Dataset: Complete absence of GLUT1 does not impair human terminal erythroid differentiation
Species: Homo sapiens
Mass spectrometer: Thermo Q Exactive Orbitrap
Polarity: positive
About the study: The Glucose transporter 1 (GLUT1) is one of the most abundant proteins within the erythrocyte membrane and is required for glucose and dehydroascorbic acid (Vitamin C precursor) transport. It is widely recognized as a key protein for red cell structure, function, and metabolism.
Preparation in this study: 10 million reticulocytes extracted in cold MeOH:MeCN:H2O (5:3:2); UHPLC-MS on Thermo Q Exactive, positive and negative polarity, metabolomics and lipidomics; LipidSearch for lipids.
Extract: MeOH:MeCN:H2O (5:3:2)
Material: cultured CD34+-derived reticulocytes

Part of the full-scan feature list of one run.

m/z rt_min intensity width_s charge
380.2556 1.85 2.1e5 16 -
174.9567 1.85 2.1e5 7 -
109.5220 1.85 1.9e5 8 -
110.5221 1.85 1.7e5 9 -
242.1020 1.85 1.6e5 2 -
131.5335 1.85 1.5e5 7 -
113.0170 1.85 1.5e5 8 -
202.1800 1.85 1.5e5 2 -
199.1691 1.85 1.5e5 2 -
158.9860 1.85 1.5e5 7 -
186.9808 1.85 1.4e5 8 -
123.0806 1.85 1.4e5 10 -
143.9589 1.85 1.2e5 9 -
138.9952 1.85 1.1e5 9 -
125.0962 1.85 1.1e5 6 -
208.1305 1.85 1.1e5 2 -
184.0579 1.85 1.1e5 11 -
111.5193 1.85 9.8e4 7 -
112.5200 1.85 9.7e4 7 -
345.2266 1.85 9.3e4 3 -
153.0910 1.85 9.2e4 8 -
133.0135 1.85 9.2e4 2 -
121.1014 1.85 8.4e4 10 -
165.9909 1.85 8.3e4 8 -
139.1117 1.85 8.2e4 11 -
140.9956 1.85 8.0e4 7 -
181.0143 1.85 8.0e4 7 -
182.9617 1.85 7.8e4 69 -
98.9618 1.85 7.7e4 8 -
176.9526 1.85 7.5e4 7 -
267.1569 1.85 7.2e4 8 -
140.9512 1.85 6.8e4 11 -
143.9808 1.85 6.1e4 8 -
239.1631 1.85 5.9e4 9 -
152.9948 1.85 5.8e4 9 -
195.9933 1.85 5.8e4 10 -
165.0911 1.85 5.7e4 8 -
99.0142 1.85 5.5e4 6 -
130.5217 1.85 5.5e4 9 -
310.1987 1.85 5.4e4 2 -
145.9543 1.85 5.4e4 8 -
184.1695 1.85 5.1e4 1 -
181.9881 1.85 5.0e4 6 -
108.0232 1.85 4.9e4 8 -
139.0753 1.85 4.5e4 12 -
178.9492 1.85 4.1e4 7 -
157.1223 1.85 3.6e4 7 -
125.9724 1.85 3.5e4 6 -
100.9573 1.85 3.5e4 6 -
209.0127 1.85 3.3e4 7 -
461.1253 1.85 3.2e4 2 -
307.1512 1.85 2.9e4 6 -
265.1411 1.85 2.9e4 11 -
226.0118 1.85 2.9e4 6 -
119.0139 1.85 2.9e4 6 -
142.9910 1.85 2.8e4 6 -
135.9257 1.85 2.7e4 6 -
156.0420 1.85 2.4e4 4 -
157.0859 1.85 2.3e4 2 -
188.9784 1.85 2.0e4 4 -
142.9836 1.85 2.0e4 5 -
235.1325 1.85 1.7e4 3 -
184.0967 1.85 1.1e5 2 -
78.9997 1.85 4.7e4 10 -
266.1724 1.85 3.0e4 2 -
138.9800 1.85 3.0e4 12 -
119.9573 1.85 2.0e4 2 -
331.2086 1.86 1.5e5 2 -
245.0468 1.86 1.5e5 2 -
528.2365 1.86 1.2e5 2 -
195.0988 1.86 1.1e5 2 -
683.1664 1.86 9.9e4 2 -
247.0472 1.86 9.1e4 2 -
67.0551 1.86 8.2e4 2 -
217.1070 1.86 7.2e4 2 -
673.1374 1.86 5.1e4 2 -
326.2529 1.86 5.0e4 2 -
92.5040 1.86 4.1e4 6 -
371.2400 1.86 2.7e4 2 -
124.9646 1.86 2.6e4 5 -
92.0375 1.86 2.4e4 9 -
70.9923 1.86 2.2e4 4 -
79.9974 1.86 1.7e4 2 -
185.1144 1.87 2.4e5 2 -
111.5222 1.87 2.4e5 8 -
166.0862 1.87 2.2e5 3 -
212.1643 1.87 1.6e5 2 -
145.1222 1.87 1.5e5 2 -
107.0707 1.87 1.3e5 2 -
253.1407 1.87 1.1e5 5 -
89.0603 1.87 9.8e4 2 -
132.5312 1.87 7.2e4 6 -
197.1172 1.87 6.3e4 8 -
230.1749 1.87 6.2e4 2 -
177.1272 1.87 5.7e4 2 -
178.9905 1.87 5.4e4 12 -
69.9945 1.87 4.4e4 7 -
110.5189 1.87 3.9e4 7 -
112.5186 1.87 3.7e4 11 -
223.1327 1.87 3.3e4 12 -
142.1225 1.87 2.7e4 2 -
130.0863 1.87 2.2e4 4 -
207.1590 1.87 2.2e5 2 -
196.0967 1.87 1.9e5 3 -
255.1125 1.87 1.7e5 2 -
367.2087 1.87 1.7e5 2 -
261.0166 1.87 1.6e5 1 -
180.0653 1.87 1.5e5 2 -
327.2161 1.87 1.1e5 2 -
359.3262 1.87 1.1e5 2 -
351.1910 1.87 9.9e4 2 -
331.1284 1.87 9.0e4 2 -
207.0174 1.87 7.8e4 8 -
382.2710 1.87 7.8e4 10 -
207.0988 1.87 5.2e4 2 -
153.9932 1.87 5.0e4 8 -
162.0548 1.87 4.3e4 2 -
167.9863 1.87 3.8e4 7 -
151.0964 1.87 3.4e4 2 -
213.9826 1.87 2.8e4 11 -
249.1481 1.87 2.7e4 8 -
97.0765 1.87 2.6e4 10 -
150.9958 1.87 2.2e4 3 -
349.2578 1.87 2.2e4 2 -
177.0910 1.87 2.0e4 2 -
226.2162 1.87 1.8e4 3 -
159.0651 1.88 1.6e5 1 -
528.1794 1.88 1.5e5 2 -
236.1127 1.88 1.1e5 1 -
353.1162 1.88 1.1e5 2 -
241.0679 1.88 9.7e4 1 -
167.1068 1.88 8.7e4 4 -
251.1850 1.88 7.8e4 2 -
544.3370 1.88 3.3e4 8 -
237.1097 1.88 3.0e4 5 -
183.0780 1.89 2.4e5 2 -
363.1772 1.89 2.1e5 2 -
217.0810 1.89 8.9e4 2 -
149.0597 1.89 7.7e4 2 -
323.1846 1.89 6.8e4 2 -
270.0630 1.89 4.8e4 2 -
285.1328 1.89 2.5e5 2 -
357.0874 1.89 2.1e5 2 -
267.1223 1.89 1.9e5 2 -
195.1018 1.89 1.8e5 2 -
213.1122 1.89 1.7e5 2 -
235.0938 1.89 1.4e5 2 -
238.1774 1.89 1.3e5 2 -
149.0961 1.89 1.3e5 2 -
80.9486 1.89 6.6e4 11 -
181.1585 1.89 6.5e4 3 -
223.1689 1.89 3.7e4 15 -
280.1885 1.89 3.4e4 3 -
163.1116 1.89 3.2e4 12 -
155.1429 1.89 2.7e4 10 -
201.1483 1.89 2.6e4 2 -
111.9847 1.89 1.7e4 4 -
318.2999 1.90 1.6e5 2 -
165.1273 1.90 1.6e5 2 -
198.1851 1.90 1.3e5 3 -
290.2684 1.90 1.2e5 2 -
147.1167 1.90 1.2e5 3 -
285.2896 1.90 7.0e4 2 -
195.1143 1.90 6.5e4 2 -
466.3286 1.90 6.4e4 9 1
163.1480 1.90 6.1e4 4 -
480.3443 1.90 5.9e4 3 -
245.2219 1.90 5.5e4 2 -
200.9955 1.90 4.5e4 12 -
111.1172 1.90 2.7e4 3 -
241.1796 1.90 2.7e4 9 -
173.1171 1.90 2.6e4 3 -
312.2163 1.90 2.1e4 2 -
687.2143 1.90 1.8e4 3 -
408.2864 1.90 1.5e4 3 -
208.1694 1.91 1.1e5 2 -
180.1745 1.91 1.1e5 2 -
207.1239 1.91 8.2e4 2 -
209.1534 1.91 7.5e4 11 -
362.2167 1.91 4.0e4 2 -
347.1597 1.91 3.4e4 2 -
367.1723 1.91 3.3e4 2 -
397.2375 1.91 2.2e4 6 -
387.2735 1.91 2.1e5 2 1
151.1116 1.91 1.8e5 3 -
223.9881 1.91 1.7e5 14 -
405.2841 1.91 1.5e5 2 1
422.3105 1.91 7.2e4 2 -
90.9772 1.91 6.1e4 12 -
369.2630 1.91 5.6e4 2 -
287.1386 1.91 4.4e4 3 -
443.2399 1.91 4.2e4 2 -
213.1847 1.91 2.8e4 6 -
82.9456 1.91 2.8e4 9 -
272.2579 1.92 1.5e5 2 -
145.1042 1.92 1.3e5 11 -
254.2475 1.92 1.0e5 2 -
163.1148 1.92 8.7e4 11 -
235.1690 1.92 3.1e4 15 -
224.9877 1.92 1.7e4 2 -
